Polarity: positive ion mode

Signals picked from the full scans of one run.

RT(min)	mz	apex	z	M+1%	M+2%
2.53	784.344	3.4e4	2	73	-
2.53	402.165	2.4e4	-	-	-
2.53	776.359	2.2e4	1	43	-
2.53	490.212	2.0e4	3	72	-
2.53	488.285	1.9e4	-	-	-
2.53	490.540	1.4e4	3	47	-
2.53	528.558	9.4e3	-	-	-
2.53	396.669	8.5e3	-	-	-
2.53	400.131	7.8e3	-	-	-
2.53	842.378	7.3e3	-	-	-
2.53	541.212	6.8e3	-	-	-
2.53	543.205	6.3e3	-	-	-
2.53	522.238	5.9e3	-	-	-
2.53	389.433	5.7e3	-	-	-
2.53	304.162	5.6e3	-	-	-
2.53	508.971	5.4e3	3	120	-
2.54	594.804	2.2e4	2	67	-
2.54	195.087	1.2e4	-	-	-
2.54	409.518	1.1e4	3	62	-
2.54	521.269	7.3e3	-	-	-
2.54	307.397	5.8e3	-	-	-
2.54	588.776	1.8e4	2	39	-
2.54	588.527	1.4e4	2	88	-
2.54	268.154	1.1e4	-	-	-
2.54	405.224	1.1e4	3	59	-
2.54	626.292	8.5e3	2	58	-
2.54	784.691	8.3e3	-	-	-
2.54	533.533	8.1e3	-	-	-
2.54	820.899	7.5e3	2	102	-
2.54	533.282	7.4e3	2	76	-
2.54	785.028	5.5e3	-	-	-
2.55	560.257	9.9e3	3	81	-
2.55	642.279	7.9e3	-	-	-
2.55	416.219	7.3e3	3	54	-
2.55	415.879	6.1e3	-	-	-
2.56	327.200	2.8e4	-	-	-
2.56	471.219	2.4e4	2	46	-
2.56	344.226	1.6e4	-	-	-
2.56	396.177	1.2e4	-	-	-
2.56	519.249	1.0e4	2	55	-
2.56	333.798	9.5e3	-	-	-
2.56	637.305	6.4e3	3	86	-
2.57	373.279	2.0e4	-	-	-
2.57	653.326	1.4e4	-	-	-
2.57	500.192	7.8e3	2	50	-
2.57	424.902	6.1e3	-	-	-
2.57	570.263	2.6e4	2	55	-
2.57	547.760	2.0e4	1	25	-
2.57	695.859	1.1e4	2	44	-
2.57	465.248	6.8e3	-	-	-
2.58	372.220	1.0e4	2	46	-
2.58	378.158	8.0e3	3	55	-
2.58	526.801	7.7e3	-	-	-
2.58	546.777	5.8e3	-	-	-
2.58	701.726	5.5e3	-	-	-
2.58	526.295	3.7e4	-	-	-
2.58	527.040	1.5e4	2	59	-
2.58	527.290	1.3e4	-	-	-
2.58	472.284	9.0e3	2	38	-
2.58	702.377	7.7e3	3	100	-
2.59	459.991	2.7e4	2	54	-
2.59	460.239	2.6e4	-	-	-
2.59	527.047	1.4e4	-	-	-
2.59	401.835	1.2e4	-	-	-
2.59	701.049	6.6e3	3	127	-
2.59	460.741	6.6e3	-	-	-
2.59	559.352	5.3e3	-	-	-
2.59	583.278	3.8e4	2	60	-
2.59	459.986	2.7e4	2	54	-
2.59	612.981	1.7e4	3	99	-
2.59	386.731	9.4e3	-	-	-
2.59	469.476	9.0e3	-	-	-
2.59	345.199	7.5e3	-	-	-
2.59	295.164	6.2e3	-	-	-
2.60	619.193	1.7e4	-	-	-
2.60	554.762	1.5e4	2	59	-
2.60	626.188	1.2e4	-	-	-
2.60	720.777	9.1e3	-	-	-
2.60	456.234	9.0e3	2	67	-
2.60	720.925	8.2e3	-	-	-
2.60	554.290	6.8e3	-	-	-
2.60	715.786	3.2e4	-	-	-
2.60	694.931	3.1e4	-	-	-
2.60	834.079	2.8e4	1	83	-
2.60	695.072	2.8e4	-	-	-
2.60	694.790	2.4e4	-	-	-
2.60	452.733	2.3e4	2	49	-
2.60	831.751	2.3e4	3	98	-
2.60	619.316	2.2e4	-	-	-
2.60	679.210	2.1e4	-	-	-
2.60	619.070	2.1e4	-	-	-
2.60	679.072	2.0e4	-	-	-
2.60	660.776	2.0e4	-	-	-
2.60	660.917	1.8e4	-	-	-
2.60	998.101	1.7e4	-	-	-
2.60	618.948	1.6e4	-	-	-
2.60	792.078	1.6e4	-	-	-
2.60	679.359	1.5e4	-	-	-
2.60	997.899	1.5e4	-	-	-
2.60	770.902	1.5e4	-	-	-
2.60	770.733	1.5e4	-	-	-
2.60	678.925	1.5e4	-	-	-
2.60	660.632	1.5e4	-	-	-
2.60	626.321	1.3e4	-	-	-
2.60	810.580	1.3e4	-	-	-
2.60	713.073	1.2e4	-	-	-
2.60	552.399	1.2e4	-	-	-
2.60	791.911	1.2e4	3	103	-
2.60	661.063	1.2e4	-	-	-
2.60	552.512	1.2e4	-	-	-
2.60	841.236	1.1e4	-	-	-
2.60	749.397	1.1e4	-	-	-
2.60	838.245	1.1e4	-	-	-
2.60	792.414	1.1e4	-	-	-
2.60	625.943	1.0e4	2	66	-
2.60	771.069	9.6e3	-	-	-
2.60	578.308	9.1e3	-	-	-
2.60	642.476	9.1e3	-	-	-
2.60	594.441	8.6e3	-	-	-
2.60	695.500	8.6e3	-	-	-
2.60	749.557	8.5e3	-	-	-
2.60	837.073	8.4e3	-	-	-
2.60	661.349	8.4e3	-	-	-
2.60	679.501	7.9e3	-	-	-
2.60	831.413	7.8e3	-	-	-
2.60	836.906	7.5e3	3	115	-
2.60	594.564	7.3e3	-	-	-
2.60	847.057	7.3e3	-	-	-
2.60	717.783	7.3e3	-	-	-
2.60	707.648	7.1e3	-	-	-
2.60	660.485	6.7e3	-	-	-
2.60	608.445	6.6e3	-	-	-
2.60	789.071	6.4e3	-	-	-
2.60	850.737	6.2e3	-	-	-
2.60	578.555	6.1e3	-	-	-
2.60	676.494	6.0e3	-	-	-
2.60	771.238	5.8e3	-	-	-
2.60	837.405	5.8e3	2	150	-
2.60	791.745	5.5e3	-	-	-
2.60	789.242	5.4e3	-	-	-
2.61	425.141	3.1e4	1	19	-
2.61	621.952	2.7e4	-	-	-
2.61	840.738	2.1e4	3	84	-
2.61	840.905	2.1e4	-	-	-
2.61	695.220	2.0e4	-	-	-
2.61	516.289	1.9e4	2	59	-
2.61	715.932	1.6e4	-	-	-
2.61	715.076	1.5e4	1	62	-
2.61	695.356	1.5e4	-	-	-
2.61	713.216	1.4e4	-	-	-
2.61	831.584	1.4e4	3	173	-
2.61	626.066	1.3e4	-	-	-
2.61	428.902	1.2e4	3	75	-
2.61	997.694	9.3e3	1	57	-
2.61	594.310	9.2e3	-	-	-
2.61	838.082	8.8e3	3	106	-
2.61	844.406	8.7e3	-	-	-
2.61	642.625	8.7e3	-	-	-
2.61	713.502	8.1e3	-	-	-
2.61	810.412	8.0e3	2	96	-
2.61	642.336	7.8e3	1	65	-
2.61	844.243	7.7e3	3	117	-
2.61	847.232	7.1e3	-	-	-
2.61	721.072	6.9e3	-	-	-
2.61	661.211	6.8e3	-	-	-
2.61	749.728	6.4e3	-	-	-
2.61	562.298	6.4e3	-	-	-
2.61	578.179	6.2e3	-	-	-
2.61	670.921	6.1e3	-	-	-
2.61	382.879	6.0e3	-	-	-
2.61	713.648	5.8e3	-	-	-
2.61	924.875	5.4e3	-	-	-
2.61	395.487	5.3e3	-	-	-
2.61	399.520	1.6e4	3	78	-
2.61	439.120	1.4e4	1	28	-
2.61	624.312	7.4e3	2	50	-
2.61	448.523	6.5e3	-	-	-
2.61	444.250	6.1e3	-	-	-
2.61	844.752	5.8e3	-	-	-
2.62	605.330	3.8e4	2	60	-
2.62	403.891	2.9e4	3	56	-
2.62	745.416	2.2e4	1	35	-
2.62	573.816	1.3e4	-	-	-
2.62	416.542	1.1e4	3	61	-
2.62	608.308	7.6e3	2	74	-
2.62	392.191	7.6e3	-	-	-
2.62	373.217	6.7e3	-	-	-
2.62	616.316	6.7e3	2	46	-
2.62	442.588	1.4e4	3	62	-
2.62	570.812	1.4e4	-	-	-
2.62	609.276	1.3e4	2	73	-
2.62	498.778	8.0e3	-	-	-
2.62	664.371	7.2e3	3	94	-
2.62	498.533	6.1e3	2	77	-
2.63	383.896	2.9e4	3	70	-
2.63	575.340	2.5e4	2	52	-
2.63	456.848	1.9e4	-	-	-
2.63	456.645	1.5e4	-	-	-
2.63	457.048	1.4e4	-	-	-
2.63	574.495	1.3e4	-	-	-
